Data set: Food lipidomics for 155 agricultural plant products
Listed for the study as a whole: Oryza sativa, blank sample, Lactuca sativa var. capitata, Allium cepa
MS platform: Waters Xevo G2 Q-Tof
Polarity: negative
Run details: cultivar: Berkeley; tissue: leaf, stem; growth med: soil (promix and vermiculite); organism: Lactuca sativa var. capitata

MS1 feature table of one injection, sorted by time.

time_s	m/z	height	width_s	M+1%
666	134.033	1.6e2	1	-
666	485.279	1.9e2	1	-
667	139.004	3.4e2	1	-
667	320.714	3.1e2	2	-
668	124.051	2.5e2	3	-
668	697.467	2.8e2	5	-
669	779.436	2.2e2	3	-
669	791.414	1.6e2	4	-
670	669.453	5.4e2	7	-
670	142.881	3.1e2	3	-
670	672.466	5.1e2	2	-
671	780.448	1.7e2	4	-
671	146.964	4.0e2	3	-
671	110.035	2.8e2	2	-
671	322.716	3.0e2	4	-
671	691.434	1.8e2	3	-
672	670.443	4.3e2	2	-
672	123.054	3.3e2	2	-
672	120.055	2.3e2	2	-
672	696.474	4.8e2	2	-
672	195.812	2.8e2	3	-
673	124.051	3.1e2	1	-
673	937.540	2.9e2	2	-
673	187.942	2.5e2	3	-
673	694.455	3.8e2	2	-
674	134.034	2.6e2	1	-
674	197.807	2.4e2	2	-
674	144.881	5.0e2	6	-
674	697.479	4.4e2	1	-
674	694.443	4.4e2	2	-
674	130.044	1.7e2	3	-
674	320.716	2.8e2	6	-
674	106.039	1.6e2	2	-
674	106.044	3.0e2	2	-
674	110.032	1.9e2	1	-
675	669.441	5.9e2	2	-
675	696.463	3.8e2	3	-
675	938.528	2.0e2	3	-
675	951.510	2.5e2	1	-
676	739.455	1.6e2	2	-
